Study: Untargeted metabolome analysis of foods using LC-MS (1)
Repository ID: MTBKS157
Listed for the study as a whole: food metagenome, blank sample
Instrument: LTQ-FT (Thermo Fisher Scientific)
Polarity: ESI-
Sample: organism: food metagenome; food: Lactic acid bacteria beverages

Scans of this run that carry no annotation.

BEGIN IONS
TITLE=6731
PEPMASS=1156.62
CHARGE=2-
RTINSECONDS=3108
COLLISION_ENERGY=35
1112.81 46
1134.76 100
END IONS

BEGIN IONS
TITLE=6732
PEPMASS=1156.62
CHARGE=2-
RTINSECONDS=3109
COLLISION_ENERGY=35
1112.64 38
1113.34 40
1134.58 98
1135.18 100
END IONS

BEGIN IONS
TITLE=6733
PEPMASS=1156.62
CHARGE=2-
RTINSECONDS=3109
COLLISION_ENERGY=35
1112.62 56
1134.57 100
END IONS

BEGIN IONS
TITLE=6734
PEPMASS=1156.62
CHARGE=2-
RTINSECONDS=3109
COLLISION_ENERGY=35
1113.34 41
1135.31 100
END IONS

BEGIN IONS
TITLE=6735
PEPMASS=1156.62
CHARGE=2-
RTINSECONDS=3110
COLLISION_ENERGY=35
1113.59 23
1114.20 43
1135.51 53
1136.13 100
END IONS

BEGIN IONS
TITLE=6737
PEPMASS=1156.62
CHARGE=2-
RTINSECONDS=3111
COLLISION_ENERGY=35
1112.67 33
1113.30 11
1134.74 100
END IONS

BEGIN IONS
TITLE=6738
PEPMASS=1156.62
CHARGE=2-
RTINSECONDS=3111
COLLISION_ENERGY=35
1112.62 48
1134.56 100
END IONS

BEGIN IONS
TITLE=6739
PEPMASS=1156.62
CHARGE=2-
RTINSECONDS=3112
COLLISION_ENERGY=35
1112.99 38
1134.93 100
END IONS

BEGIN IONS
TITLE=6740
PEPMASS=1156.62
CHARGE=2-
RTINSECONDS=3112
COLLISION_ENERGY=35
1113.38 40
1135.30 100
END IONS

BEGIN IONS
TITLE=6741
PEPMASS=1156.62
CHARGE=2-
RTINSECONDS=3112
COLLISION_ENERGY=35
1113.86 36
1135.88 100
END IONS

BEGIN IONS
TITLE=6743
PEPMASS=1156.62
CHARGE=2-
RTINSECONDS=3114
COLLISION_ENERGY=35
1113.84 40
1135.78 100
END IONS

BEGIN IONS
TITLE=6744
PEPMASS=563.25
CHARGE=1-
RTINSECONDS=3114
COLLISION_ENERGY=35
204.03 3
221.18 8
222.08 8
243.14 4
358.23 3
362.41 2
404.21 10
405.32 7
413.38 3
448.20 100
449.30 31
END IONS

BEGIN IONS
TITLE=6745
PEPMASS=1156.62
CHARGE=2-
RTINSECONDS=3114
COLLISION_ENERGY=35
1114.28 40
1136.22 100
END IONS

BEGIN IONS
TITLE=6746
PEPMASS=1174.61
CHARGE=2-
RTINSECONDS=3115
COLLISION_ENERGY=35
835.75 15
917.25 34
1084.07 14
1084.96 10
1131.89 74
1138.59 15
1756.05 16
1762.09 8
1918.19 28
1961.46 25
1971.45 30
1973.24 19
1984.85 100
1996.26 58
1999.84 21
END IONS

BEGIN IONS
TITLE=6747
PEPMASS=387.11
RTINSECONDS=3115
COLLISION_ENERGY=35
341.11 100
351.14 5
368.60 2
369.32 5
END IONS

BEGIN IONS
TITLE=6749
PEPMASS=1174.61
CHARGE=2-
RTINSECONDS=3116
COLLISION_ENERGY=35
477.29 25
1095.46 40
1130.90 93
1151.39 100
1152.18 31
1156.64 25
1855.65 11
1892.78 18
1902.69 16
1979.20 41
END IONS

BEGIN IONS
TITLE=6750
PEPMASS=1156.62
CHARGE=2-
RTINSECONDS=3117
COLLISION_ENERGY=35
1114.28 39
1136.23 100
1999.01 5
END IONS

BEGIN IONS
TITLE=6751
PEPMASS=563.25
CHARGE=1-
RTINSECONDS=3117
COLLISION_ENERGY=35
204.02 2
221.03 6
222.18 9
223.20 2
243.14 4
358.25 3
404.21 17
405.17 3
413.36 3
448.26 100
449.20 26
528.07 2
END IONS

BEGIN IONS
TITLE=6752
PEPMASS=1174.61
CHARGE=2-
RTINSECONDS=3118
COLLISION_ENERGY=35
566.76 21
909.19 16
1129.53 18
1132.67 6
1151.95 100
1850.16 12
1881.93 7
1904.94 6
1924.67 6
1939.99 5
1944.90 11
1952.23 10
1962.77 11
1971.62 3
1980.22 29
1998.99 19
END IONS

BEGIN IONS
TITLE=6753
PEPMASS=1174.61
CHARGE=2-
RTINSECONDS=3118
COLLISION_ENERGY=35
1017.68 75
1809.11 94
1894.73 100
1906.84 28
1944.95 63
1949.25 71
1969.48 95
1999.43 41
END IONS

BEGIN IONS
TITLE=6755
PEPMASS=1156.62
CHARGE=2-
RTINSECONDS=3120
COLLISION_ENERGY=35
1114.31 40
1136.22 100
END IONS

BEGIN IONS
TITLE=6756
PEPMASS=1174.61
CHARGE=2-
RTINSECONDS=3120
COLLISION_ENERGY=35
1072.61 14
1112.27 46
1153.46 58
1156.62 28
1176.80 39
1725.02 9
1899.39 13
1926.36 11
1942.18 10
1950.99 5
1958.23 29
1959.67 9
1981.54 7
1985.01 17
1985.70 9
1987.61 100
1992.66 5
1996.12 64
1997.82 11
END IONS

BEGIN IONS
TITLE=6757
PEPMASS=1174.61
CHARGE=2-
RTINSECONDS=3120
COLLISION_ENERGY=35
834.36 34
978.68 100
1112.79 39
1129.18 45
1612.86 17
1853.09 26
1864.20 37
1883.22 31
1887.83 30
1897.84 17
1963.57 34
1979.33 96
1992.71 96
1998.06 31
END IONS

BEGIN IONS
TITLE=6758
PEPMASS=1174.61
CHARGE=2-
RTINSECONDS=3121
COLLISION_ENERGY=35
644.64 37
1044.44 47
1130.49 90
1818.58 32
1908.86 17
1932.82 17
1989.10 68
1999.20 100
END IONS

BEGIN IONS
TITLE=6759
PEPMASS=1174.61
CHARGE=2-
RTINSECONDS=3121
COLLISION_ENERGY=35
396.59 15
755.20 37
999.55 21
1013.07 89
1077.35 19
1130.85 91
1154.04 100
1925.74 16
1967.32 47
1980.51 9
1981.94 6
1987.46 9
1997.12 22
END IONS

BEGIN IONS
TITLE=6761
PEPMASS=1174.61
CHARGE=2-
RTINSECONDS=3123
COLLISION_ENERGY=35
1976.59 9
1983.15 100
END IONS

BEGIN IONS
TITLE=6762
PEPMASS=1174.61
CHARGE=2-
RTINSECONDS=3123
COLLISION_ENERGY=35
479.35 15
592.91 8
1086.67 16
1105.78 49
1106.48 28
1151.51 100
1156.66 40
1718.43 9
1880.71 17
1905.02 27
1906.79 11
1913.19 58
1924.70 21
1972.14 12
1977.93 61
1986.50 13
1992.74 9
1993.96 18
END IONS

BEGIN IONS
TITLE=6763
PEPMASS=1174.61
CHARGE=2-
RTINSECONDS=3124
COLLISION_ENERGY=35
1141.99 100
1153.78 46
1154.67 77
1161.07 81
1749.49 9
1823.88 10
1894.66 59
1907.77 11
1929.90 18
1969.81 37
1991.02 7
1995.37 13
END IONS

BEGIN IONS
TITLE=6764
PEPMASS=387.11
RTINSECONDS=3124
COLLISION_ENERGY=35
341.14 100
343.22 3
351.36 4
369.24 8
END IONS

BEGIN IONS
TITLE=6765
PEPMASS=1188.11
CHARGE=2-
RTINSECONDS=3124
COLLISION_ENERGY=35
439.74 10
868.70 9
888.72 7
1025.88 28
1125.28 40
1127.86 19
1144.01 11
1147.09 25
1156.89 14
1166.23 100
1170.13 12
1300.23 9
1627.65 13
1693.26 11
1730.87 4
1886.18 29
1893.28 17
1914.91 46
1918.56 7
1956.79 6
1966.18 19
1977.68 15
1991.70 12
1995.85 14
1997.00 24
1999.65 20
END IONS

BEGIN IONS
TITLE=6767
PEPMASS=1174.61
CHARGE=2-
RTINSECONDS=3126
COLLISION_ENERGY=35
891.42 14
1087.44 57
1146.14 100
1309.71 10
1740.55 17
1874.12 9
1907.38 12
1920.89 42
1943.21 11
1957.58 10
1973.99 27
1996.19 13
1999.55 45
END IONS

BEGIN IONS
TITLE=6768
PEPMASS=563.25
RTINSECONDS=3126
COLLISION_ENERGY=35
199.34 2
203.99 7
220.92 6
222.07 12
242.96 2
358.24 6
404.19 11
413.32 7
448.23 100
527.11 3
545.20 5
END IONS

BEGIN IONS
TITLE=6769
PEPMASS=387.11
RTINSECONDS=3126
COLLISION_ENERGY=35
341.17 100
343.20 3
344.94 3
369.23 7
END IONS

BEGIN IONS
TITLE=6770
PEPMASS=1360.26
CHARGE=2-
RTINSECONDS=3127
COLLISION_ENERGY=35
1316.23 32
1338.27 100
END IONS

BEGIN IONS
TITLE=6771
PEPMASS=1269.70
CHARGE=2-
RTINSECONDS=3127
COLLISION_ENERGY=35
1225.22 43
1225.95 8
1247.33 100
END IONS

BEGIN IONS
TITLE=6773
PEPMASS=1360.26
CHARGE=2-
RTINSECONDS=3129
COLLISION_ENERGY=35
1316.22 30
1329.36 2
1338.17 100
END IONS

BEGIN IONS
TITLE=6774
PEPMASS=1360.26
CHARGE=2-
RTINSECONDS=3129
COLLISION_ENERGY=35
1316.67 40
1338.64 100
END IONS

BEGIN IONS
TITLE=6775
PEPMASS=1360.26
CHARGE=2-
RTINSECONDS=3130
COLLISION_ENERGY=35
1316.19 71
1338.17 100
1339.13 6
1933.68 4
END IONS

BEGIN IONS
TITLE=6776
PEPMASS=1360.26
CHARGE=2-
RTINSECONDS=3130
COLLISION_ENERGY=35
1316.94 31
1338.86 100
END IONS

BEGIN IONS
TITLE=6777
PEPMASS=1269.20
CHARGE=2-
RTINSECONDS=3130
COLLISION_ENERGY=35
1216.83 2
1225.15 12
1225.79 44
1247.10 43
1247.85 100
1963.09 2
END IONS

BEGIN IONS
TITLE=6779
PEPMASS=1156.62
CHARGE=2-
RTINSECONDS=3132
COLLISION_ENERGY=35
1112.83 43
1134.73 100
END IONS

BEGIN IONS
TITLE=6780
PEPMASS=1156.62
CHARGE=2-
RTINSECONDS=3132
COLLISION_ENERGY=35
1112.95 40
1113.71 3
1134.90 100
END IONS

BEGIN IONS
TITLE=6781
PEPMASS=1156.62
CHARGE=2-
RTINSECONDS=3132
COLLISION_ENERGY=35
1112.63 48
1134.55 100
END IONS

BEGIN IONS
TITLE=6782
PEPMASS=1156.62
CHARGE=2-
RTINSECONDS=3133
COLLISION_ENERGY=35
1113.35 37
1135.29 100
END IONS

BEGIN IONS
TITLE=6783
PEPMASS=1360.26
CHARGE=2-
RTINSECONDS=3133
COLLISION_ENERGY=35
1316.22 37
1338.12 100
1338.80 4
END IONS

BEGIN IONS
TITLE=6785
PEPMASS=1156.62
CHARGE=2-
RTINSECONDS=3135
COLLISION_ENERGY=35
1112.83 45
1134.71 100
END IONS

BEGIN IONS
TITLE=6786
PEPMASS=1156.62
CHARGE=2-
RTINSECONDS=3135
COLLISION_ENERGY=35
1112.60 46
1134.55 100
END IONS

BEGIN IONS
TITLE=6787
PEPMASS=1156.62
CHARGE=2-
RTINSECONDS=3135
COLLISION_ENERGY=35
1113.01 43
1134.91 100
END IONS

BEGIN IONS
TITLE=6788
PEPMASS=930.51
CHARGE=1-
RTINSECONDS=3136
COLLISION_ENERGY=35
310.27 5
328.32 9
340.38 4
357.25 4
425.46 3
458.33 4
461.45 17
485.43 6
538.36 15
556.41 100
571.76 3
572.44 22
589.42 28
658.37 4
702.51 30
703.38 6
755.70 4
799.70 6
912.52 57
913.64 3
END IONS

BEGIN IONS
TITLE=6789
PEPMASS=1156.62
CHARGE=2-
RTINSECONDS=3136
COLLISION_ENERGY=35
1113.40 38
1135.28 100
END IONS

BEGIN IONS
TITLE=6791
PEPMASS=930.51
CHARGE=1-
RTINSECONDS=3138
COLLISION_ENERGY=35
310.24 6
328.23 8
340.19 4
357.26 5
425.36 4
458.44 3
461.36 14
485.40 6
538.41 12
556.45 100
572.42 21
589.41 33
658.50 5
702.53 29
703.42 5
755.44 4
799.46 6
859.40 2
912.54 53
913.49 3
END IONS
